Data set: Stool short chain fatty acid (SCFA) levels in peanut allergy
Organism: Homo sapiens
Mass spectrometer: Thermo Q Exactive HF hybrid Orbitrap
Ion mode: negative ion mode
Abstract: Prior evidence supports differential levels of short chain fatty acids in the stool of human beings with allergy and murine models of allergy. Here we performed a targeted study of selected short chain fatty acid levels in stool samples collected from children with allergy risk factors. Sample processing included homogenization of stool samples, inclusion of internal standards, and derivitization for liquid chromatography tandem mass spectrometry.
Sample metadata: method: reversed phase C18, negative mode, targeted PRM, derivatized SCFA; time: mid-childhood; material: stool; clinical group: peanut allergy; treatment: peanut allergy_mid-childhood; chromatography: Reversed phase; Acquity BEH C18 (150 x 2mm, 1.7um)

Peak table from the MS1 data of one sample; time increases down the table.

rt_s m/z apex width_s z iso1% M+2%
632 455.106 7.2e3 4 - - -
632 437.125 6.3e3 2 - - -
632 257.175 8.8e3 5 - - -
632 321.153 6.7e3 14 - - -
632 297.243 2.3e4 1 - - -
632 461.123 1.0e4 8 - - -
633 392.869 6.7e3 4 - - -
633 215.165 1.5e4 4 - - -
633 174.914 1.4e4 5 - - -
633 203.056 9.7e3 13 - - -
633 343.185 8.9e3 3 - - -
633 235.861 7.7e3 15 - - -
633 388.891 8.2e3 37 - - -
634 457.184 2.0e4 3 - - -
634 398.125 1.8e4 3 - - -
634 341.195 9.6e3 64 - - -
634 476.081 7.0e3 2 - - -
634 243.956 6.9e3 10 - - -
634 283.137 6.3e3 6 - - -
634 443.105 2.7e4 4 - - -
634 297.245 2.0e4 5 - - -
634 439.094 1.5e4 3 - - -
634 453.065 1.3e4 4 - - -
634 337.202 8.0e3 4 - - -
634 277.906 6.4e3 3 - - -
634 219.949 7.9e3 24 - - -
634 279.106 7.5e3 5 - - -
634 393.893 7.0e3 4 - - -
634 369.174 1.6e4 12 - - -
634 346.177 1.0e4 3 - - -
634 218.934 7.4e3 15 - - -
635 159.981 7.4e3 2 - - -
635 413.072 6.9e3 4 - - -
635 168.919 6.8e3 9 - - -
635 187.873 7.1e3 7 - - -
635 352.912 6.7e3 2 - - -
635 312.935 6.3e3 2 - - -
635 393.124 1.3e4 3 - - -
635 369.905 7.2e3 2 - - -
635 290.197 1.4e4 8 - - -
636 297.062 1.9e4 8 - - -
636 174.914 1.5e4 8 - - -
636 315.154 1.3e4 2 - - -
636 180.929 8.3e3 10 - - -
636 246.163 6.7e3 8 - - -
636 312.858 6.6e3 4 - - -
636 305.118 2.5e4 2 - - -
636 372.175 1.6e4 4 - - -
636 496.321 1.4e4 13 - - -
636 341.094 7.7e3 2 - - -
636 239.935 6.5e3 9 - - -
637 368.078 8.7e3 4 - - -
637 413.059 8.5e3 4 - - -
637 253.903 8.1e3 13 - - -
637 341.059 1.3e4 4 - - -
637 286.908 7.3e3 25 - - -
637 397.223 2.5e4 3 1 25 -
637 297.047 1.2e4 3 - - -
637 315.057 1.2e4 3 - - -
638 419.076 2.1e4 4 - - -
638 487.063 6.8e3 2 - - -
638 353.179 6.6e3 2 - - -
638 299.160 2.9e4 11 - - -
638 339.181 2.5e4 3 - - -
638 336.856 7.3e3 6 - - -
638 325.901 6.8e3 9 - - -
639 371.102 2.2e4 3 - - -
639 329.233 1.0e4 7 - - -
639 450.123 1.0e4 2 - - -
639 439.090 8.9e3 2 - - -
639 377.140 7.4e3 5 - - -
639 287.223 7.3e3 2 - - -
639 373.100 7.2e3 2 - - -
639 443.102 1.5e4 3 - - -
639 409.132 1.2e4 3 - - -
639 210.064 1.0e4 3 - - -
639 187.941 7.5e3 9 - - -
639 218.934 6.8e3 3 - - -
639 280.938 6.7e3 2 - - -
639 225.149 1.3e4 11 - - -
639 196.946 1.1e4 29 - - -
639 369.905 6.4e3 10 - - -
640 377.158 2.4e4 4 1 24 -
640 322.077 1.0e4 3 - - -
640 297.117 7.5e3 5 - - -
640 320.903 6.4e3 8 - - -
640 452.132 7.9e3 3 - - -
640 444.891 7.4e3 21 - - -
640 174.001 6.7e3 6 - - -
640 345.147 7.7e3 3 - - -
641 285.207 9.7e3 10 - - -
641 312.135 2.0e4 12 - - -
641 213.149 1.2e4 6 - - -
641 379.119 1.0e4 5 - - -
641 342.872 7.3e3 24 - - -
641 181.931 6.4e3 6 - - -
641 185.081 7.0e3 21 - - -
641 277.906 6.8e3 5 - - -
642 394.891 7.3e3 19 - - -
642 357.155 1.7e4 5 - - -
642 360.858 8.2e3 20 - - -
642 353.179 6.3e3 3 - - -
642 218.056 1.3e4 3 - - -
642 215.009 1.2e4 3 - - -
643 208.072 2.2e4 4 - - -
643 343.185 8.5e3 16 - - -
643 377.273 6.7e3 10 - - -
643 255.151 1.8e4 3 - - -
643 335.147 1.3e4 3 - - -
643 343.175 2.9e4 15 - - -
643 382.861 8.5e3 33 - - -
643 185.117 8.1e3 9 - - -
643 381.152 7.2e3 1 - - -
644 215.165 1.2e4 4 - - -
644 252.125 9.4e3 2 - - -
644 180.929 8.5e3 3 - - -
644 490.170 8.2e3 2 - - -
644 320.871 6.7e3 6 - - -
644 244.985 6.5e3 7 - - -
644 257.139 6.9e3 18 - - -
644 159.102 6.4e3 9 - - -
644 174.996 1.5e4 16 - - -
644 251.116 1.4e4 3 - - -
644 468.188 9.5e3 1 - - -
644 363.869 9.0e3 18 - - -
644 209.935 7.6e3 21 - - -
644 336.856 7.0e3 9 - - -
644 338.197 6.9e3 2 - - -
645 345.207 1.4e4 3 - - -
645 347.010 1.1e4 3 - - -
645 370.141 8.2e3 9 - - -
645 318.107 1.2e4 3 - - -
645 329.064 8.5e3 2 - - -
645 305.917 7.4e3 11 - - -
645 174.001 6.4e3 3 - - -
645 296.125 1.9e4 3 - - -
645 274.885 8.1e3 13 - - -
645 248.909 7.8e3 12 - - -
645 477.154 1.2e4 16 - - -
645 315.181 9.8e3 5 - - -
645 321.153 6.5e3 7 - - -
645 263.889 6.4e3 6 - - -
646 254.905 7.9e3 6 - - -
646 482.106 7.8e3 3 - - -
646 472.077 7.6e3 2 - - -
646 458.083 8.6e3 2 - - -
646 219.845 6.5e3 2 - - -
646 325.901 6.3e3 4 - - -
646 174.914 1.3e4 4 - - -
646 159.981 7.4e3 14 - - -
647 359.170 7.5e3 7 - - -
647 215.092 7.3e3 4 - - -
647 243.956 6.7e3 7 - - -
647 290.903 6.3e3 3 - - -
647 425.162 1.4e4 4 - - -
647 385.939 7.1e3 11 - - -
647 283.137 7.1e3 11 - - -
648 323.150 2.4e4 3 - - -
648 235.990 7.7e3 27 - - -
648 283.085 7.3e3 3 - - -
648 314.924 7.2e3 4 - - -
648 342.947 6.9e3 4 - - -
648 373.149 6.7e3 3 - - -
648 309.856 6.4e3 3 - - -
648 425.125 7.6e3 20 - - -
648 458.861 7.1e3 6 - - -
649 287.186 7.1e3 2 - - -
649 327.144 2.1e4 5 - - -
649 215.009 1.7e4 4 - - -
649 187.941 6.8e3 5 - - -
649 356.161 7.7e3 3 - - -
649 394.138 6.5e3 3 - - -
649 259.191 7.9e3 3 - - -
649 179.902 7.7e3 16 - - -
649 246.163 7.1e3 5 - - -
650 269.121 2.6e4 5 - - -
650 374.208 7.7e3 2 - - -
650 377.140 6.5e3 5 - - -
650 461.123 6.4e3 5 - - -
650 381.135 2.0e4 8 - - -
650 325.076 1.1e4 1 - - -
650 399.137 8.8e3 14 - - -
650 259.816 7.5e3 5 - - -
650 299.063 2.3e4 3 - - -
650 343.079 1.7e4 2 - - -
650 196.946 1.4e4 7 - - -
650 323.993 1.2e4 3 - - -
650 237.944 1.2e4 3 - - -
650 437.070 7.3e3 2 - - -
651 190.946 2.2e4 6 - - -
651 170.832 1.2e4 5 - - -
651 274.041 1.1e4 2 - - -
651 272.055 1.0e4 2 - - -
651 347.099 1.0e4 2 - - -
651 194.905 9.7e3 4 - - -
651 172.829 7.9e3 3 - - -
651 168.835 7.1e3 5 - - -
651 272.044 2.9e4 2 - - -
651 266.947 1.2e4 4 - - -
651 315.833 8.9e3 33 - - -
651 199.058 6.7e3 7 - - -
651 255.121 1.3e4 3 - - -
651 356.924 7.2e3 26 - - -
651 271.155 6.3e3 7 - - -
651 356.229 2.3e4 3 - - -
651 239.128 9.8e3 19 - - -
651 174.001 7.7e3 10 - - -
651 269.139 7.6e3 5 - - -
651 408.154 6.9e3 3 - - -
652 341.129 1.6e4 3 - - -
652 305.118 1.3e4 2 - - -
652 229.180 7.9e3 3 - - -
652 210.051 6.7e3 4 - - -
652 201.076 6.3e3 5 - - -
652 351.123 1.5e4 3 - - -
652 174.914 1.4e4 6 - - -
652 325.291 1.3e4 2 - - -
652 235.861 7.2e3 7 - - -
652 174.997 6.3e3 2 - - -
652 325.079 2.8e4 3 - - -
652 324.139 1.8e4 3 - - -
652 271.191 1.8e4 4 - - -
652 297.062 1.1e4 9 - - -
652 257.175 1.0e4 7 - - -
652 314.110 8.7e3 2 - - -
652 180.929 8.6e3 9 - - -
652 444.891 7.4e3 11 - - -
652 224.882 6.4e3 2 - - -
653 236.103 1.0e4 7 - - -
653 277.906 6.9e3 6 - - -
653 278.133 1.7e4 4 - - -
653 305.917 7.8e3 11 - - -
653 392.869 7.2e3 2 - - -
653 481.042 6.7e3 1 - - -
654 343.139 1.0e4 4 - - -
654 219.845 6.4e3 6 - - -
654 481.145 2.1e4 3 - - -
654 196.946 1.1e4 6 - - -
654 475.128 8.5e3 3 - - -
654 403.129 8.2e3 2 - - -
654 325.901 6.4e3 4 - - -
654 325.289 3.1e4 6 1 18 -
655 257.139 6.6e3 1 - - -
655 228.963 9.2e3 4 - - -
655 297.117 6.9e3 3 - - -
655 458.861 7.7e3 7 - - -
655 248.909 6.3e3 2 - - -
656 333.129 1.3e4 3 - - -
656 218.934 7.5e3 14 - - -
656 381.152 1.2e4 4 - - -
656 263.889 6.7e3 6 - - -
656 328.191 6.7e3 5 - - -
657 335.052 2.5e4 4 - - -
657 370.141 7.5e3 2 - - -
657 299.186 6.8e3 3 - - -
657 207.053 6.4e3 1 - - -
657 269.154 9.7e3 3 - - -
657 360.857 8.0e3 7 - - -
657 244.030 7.9e3 2 - - -
657 181.017 6.9e3 2 - - -
657 309.856 6.3e3 2 - - -
